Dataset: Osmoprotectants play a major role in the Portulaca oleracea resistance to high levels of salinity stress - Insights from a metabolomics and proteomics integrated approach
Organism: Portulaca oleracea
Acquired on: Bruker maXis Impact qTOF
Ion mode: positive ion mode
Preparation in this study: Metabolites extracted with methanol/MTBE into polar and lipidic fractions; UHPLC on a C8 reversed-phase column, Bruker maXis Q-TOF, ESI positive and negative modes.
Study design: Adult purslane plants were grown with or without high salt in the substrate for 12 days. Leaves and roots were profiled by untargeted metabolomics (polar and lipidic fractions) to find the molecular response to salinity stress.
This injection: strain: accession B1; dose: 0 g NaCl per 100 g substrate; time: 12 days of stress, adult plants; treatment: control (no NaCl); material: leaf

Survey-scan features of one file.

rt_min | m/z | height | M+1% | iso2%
11.21 | 980.874 | 8.7e2 | - | -
11.21 | 495.836 | 8.4e2 | - | -
11.21 | 1071.275 | 8.2e2 | - | -
11.22 | 729.588 | 7.9e2 | - | -
11.24 | 325.204 | 1.0e3 | - | -
11.24 | 952.365 | 7.9e2 | - | -
11.25 | 706.655 | 1.3e3 | - | -
11.25 | 367.117 | 8.5e2 | - | -
11.26 | 297.244 | 1.2e3 | - | -
11.26 | 926.169 | 9.6e2 | - | -
11.26 | 681.499 | 8.2e2 | - | -
11.26 | 664.472 | 8.0e2 | - | -
11.26 | 308.195 | 7.9e2 | - | -
11.27 | 509.852 | 1.2e3 | - | -
11.27 | 930.855 | 8.9e2 | 82 | -
11.27 | 1042.252 | 8.8e2 | - | -
11.28 | 671.602 | 7.9e2 | - | -
11.28 | 984.215 | 7.9e2 | - | -
11.29 | 371.104 | 8.0e2 | - | -
11.30 | 468.393 | 7.8e2 | - | -
11.31 | 739.543 | 8.0e2 | - | -
11.31 | 797.918 | 9.6e2 | - | -
11.31 | 558.252 | 8.5e2 | - | -
11.31 | 836.280 | 8.2e2 | 94 | -
11.32 | 306.897 | 1.1e3 | - | -
11.33 | 371.232 | 9.6e2 | - | -
11.33 | 739.877 | 8.5e2 | - | -
11.33 | 522.602 | 8.0e2 | - | -
11.34 | 344.230 | 9.1e2 | - | -
11.35 | 470.336 | 1.5e3 | - | -
11.35 | 719.861 | 9.0e2 | - | -
11.35 | 874.975 | 1.0e3 | - | -
11.36 | 436.873 | 8.5e2 | - | -
11.36 | 722.520 | 8.4e2 | - | -
11.37 | 354.287 | 9.6e2 | - | -
11.37 | 777.902 | 7.9e2 | - | -
11.38 | 954.691 | 1.0e3 | - | -
11.38 | 894.659 | 8.8e2 | - | -
11.39 | 550.633 | 1.0e3 | - | -
11.39 | 925.669 | 9.5e2 | - | -
11.39 | 430.915 | 9.2e2 | - | -
11.39 | 700.515 | 8.0e2 | - | -
11.40 | 868.128 | 9.6e2 | - | -
11.40 | 368.429 | 9.2e2 | - | -
11.40 | 367.116 | 8.7e2 | - | -
11.40 | 371.232 | 7.8e2 | - | -
11.41 | 758.557 | 1.1e3 | - | -
11.42 | 894.321 | 9.8e2 | - | -
11.42 | 299.260 | 9.2e2 | - | -
11.42 | 681.497 | 8.2e2 | - | -
11.43 | 838.606 | 1.1e3 | - | -
11.44 | 486.309 | 8.5e2 | - | -
11.45 | 720.532 | 9.4e2 | - | -
11.45 | 751.543 | 9.2e2 | 63 | -
11.45 | 359.318 | 8.6e2 | - | -
11.46 | 300.898 | 1.3e3 | - | -
11.46 | 809.585 | 9.6e2 | - | -
11.46 | 1071.276 | 7.8e2 | - | -
11.47 | 700.848 | 9.2e2 | - | -
11.48 | 758.225 | 8.4e2 | - | -
11.48 | 707.658 | 8.1e2 | - | -
11.49 | 739.209 | 1.1e3 | - | -
11.50 | 361.030 | 9.1e2 | - | -
11.50 | 778.238 | 8.3e2 | - | -
11.50 | 378.903 | 7.9e2 | - | -
11.51 | 780.634 | 1.3e3 | - | -
11.53 | 722.520 | 1.1e3 | - | -
11.53 | 397.274 | 8.6e2 | - | -
11.53 | 354.287 | 8.4e2 | - | -
11.54 | 453.788 | 1.0e3 | - | -
11.54 | 855.628 | 1.0e3 | - | -
11.55 | 797.585 | 9.6e2 | - | -
11.55 | 550.632 | 9.2e2 | - | -
11.55 | 433.335 | 8.2e2 | - | -
11.56 | 810.084 | 8.8e2 | - | -
11.57 | 711.610 | 1.2e3 | - | -
11.57 | 817.268 | 8.6e2 | - | -
11.58 | 571.393 | 9.8e2 | - | -
11.59 | 468.392 | 1.0e3 | - | -
11.59 | 715.574 | 8.3e2 | - | -
11.60 | 839.106 | 9.6e2 | - | -
11.60 | 331.005 | 8.6e2 | - | -
11.60 | 836.616 | 8.5e2 | - | -
11.61 | 296.333 | 1.2e3 | - | -
11.62 | 693.642 | 7.8e2 | - | -
11.63 | 531.856 | 1.3e3 | - | -
11.64 | 486.310 | 8.9e2 | - | -
11.64 | 313.276 | 8.3e2 | - | -
11.65 | 324.155 | 1.3e3 | - | -
11.65 | 836.278 | 1.0e3 | - | -
11.65 | 430.915 | 9.5e2 | - | -
11.65 | 926.167 | 8.6e2 | - | -
11.65 | 681.497 | 8.0e2 | - | -
11.65 | 397.275 | 1.0e3 | - | -
11.65 | 549.410 | 1.0e3 | - | -
11.67 | 299.261 | 1.1e3 | - | -
11.67 | 438.382 | 1.0e3 | - | -
11.67 | 479.242 | 8.1e2 | - | -
11.70 | 1015.814 | 1.0e3 | - | -
11.70 | 818.779 | 8.7e2 | - | -
11.70 | 868.128 | 8.6e2 | - | -
11.72 | 855.959 | 1.1e3 | - | -
11.72 | 684.205 | 8.4e2 | - | -
11.72 | 406.333 | 8.0e2 | - | -
11.73 | 778.237 | 1.2e3 | - | -
11.74 | 1010.860 | 1.2e3 | 97 | -
11.74 | 453.471 | 1.1e3 | - | -
11.74 | 471.500 | 1.1e3 | - | -
11.74 | 325.204 | 1.0e3 | - | -
11.74 | 700.515 | 9.3e2 | - | -
11.74 | 983.712 | 8.3e2 | - | -
11.74 | 1031.792 | 8.3e2 | - | -
11.75 | 433.335 | 8.2e2 | - | -
11.75 | 897.148 | 9.8e2 | - | -
11.75 | 739.542 | 9.7e2 | - | -
11.76 | 836.279 | 1.0e3 | - | -
11.76 | 458.264 | 9.6e2 | - | -
11.76 | 955.191 | 9.1e2 | - | -
11.76 | 959.972 | 8.9e2 | - | -
11.76 | 752.044 | 8.5e2 | - | -
11.76 | 486.309 | 8.4e2 | - | -
11.77 | 345.136 | 1.6e3 | - | -
11.78 | 393.449 | 1.7e3 | - | -
11.78 | 475.452 | 1.6e3 | - | -
11.78 | 681.500 | 8.2e2 | - | -
11.79 | 306.896 | 1.1e3 | - | -
11.79 | 344.230 | 1.1e3 | - | -
11.79 | 984.212 | 8.9e2 | - | -
11.79 | 758.558 | 8.4e2 | - | -
11.80 | 832.246 | 8.9e2 | - | -
11.80 | 1032.793 | 8.7e2 | - | -
11.80 | 356.912 | 1.4e3 | - | -
11.81 | 675.590 | 8.4e2 | - | -
11.82 | 913.669 | 1.1e3 | - | -
11.83 | 728.589 | 1.0e3 | - | -
11.83 | 835.943 | 9.6e2 | - | -
11.84 | 700.513 | 9.2e2 | - | -
11.84 | 681.501 | 8.2e2 | - | -
11.84 | 531.858 | 7.8e2 | - | -
11.85 | 509.852 | 9.4e2 | - | -
11.85 | 486.310 | 8.3e2 | - | -
11.85 | 304.898 | 1.2e3 | - | -
11.85 | 758.226 | 8.0e2 | - | -
11.86 | 315.160 | 8.8e2 | - | -
11.86 | 797.585 | 8.2e2 | - | -
11.86 | 367.116 | 7.9e2 | - | -
11.87 | 838.608 | 9.7e2 | - | -
11.88 | 780.564 | 7.9e2 | - | -
11.89 | 720.194 | 8.8e2 | - | -
11.89 | 797.918 | 8.0e2 | - | -
11.90 | 926.169 | 9.8e2 | - | -
11.90 | 893.986 | 8.2e2 | - | -
11.90 | 933.018 | 8.2e2 | - | -
11.93 | 751.542 | 7.9e2 | - | -
11.94 | 441.301 | 1.2e3 | - | -
11.94 | 777.904 | 8.4e2 | 109 | -
11.95 | 367.116 | 1.0e3 | - | -
11.95 | 722.520 | 8.8e2 | - | -
11.95 | 431.245 | 8.0e2 | - | -
11.95 | 809.583 | 1.0e3 | - | -
11.96 | 297.244 | 1.4e3 | - | -
11.97 | 359.319 | 1.2e3 | - | -
11.97 | 681.167 | 9.2e2 | - | -
11.97 | 623.035 | 8.5e2 | - | -
11.98 | 664.468 | 1.3e3 | - | -
11.98 | 367.116 | 1.0e3 | - | -
11.98 | 308.196 | 8.7e2 | - | -
11.98 | 430.915 | 8.1e2 | - | -
12.00 | 397.384 | 8.7e2 | - | -
12.00 | 955.190 | 7.9e2 | - | -
12.00 | 867.627 | 1.2e3 | - | -
12.00 | 778.573 | 1.1e3 | - | -
12.00 | 816.932 | 8.5e2 | - | -
12.00 | 838.605 | 8.1e2 | 99 | -
12.00 | 315.157 | 8.1e2 | - | -
12.02 | 925.668 | 9.3e2 | - | -
12.03 | 781.064 | 1.1e3 | - | -
12.03 | 661.820 | 9.6e2 | - | -
12.04 | 739.208 | 8.8e2 | - | -
12.05 | 549.410 | 8.7e2 | - | -
12.05 | 681.498 | 9.4e2 | - | -
12.05 | 895.567 | 8.0e2 | - | -
12.06 | 424.899 | 1.3e3 | - | -
12.06 | 505.857 | 1.0e3 | - | -
12.06 | 300.900 | 1.0e3 | - | -
12.06 | 789.589 | 8.6e2 | - | -
12.06 | 388.257 | 8.3e2 | - | -
12.06 | 509.852 | 8.0e2 | - | -
12.10 | 923.018 | 1.3e3 | - | -
12.10 | 397.274 | 1.1e3 | - | -
12.10 | 835.948 | 8.6e2 | - | -
12.10 | 894.653 | 7.8e2 | - | -
12.10 | 875.592 | 1.7e3 | - | -
12.10 | 486.307 | 8.6e2 | - | -
12.11 | 778.238 | 1.1e3 | - | -
12.11 | 875.312 | 7.8e2 | - | -
12.12 | 700.847 | 1.0e3 | - | -
12.13 | 720.195 | 9.4e2 | 78 | -
12.13 | 983.711 | 9.2e2 | 91 | -
12.13 | 470.333 | 8.6e2 | - | -
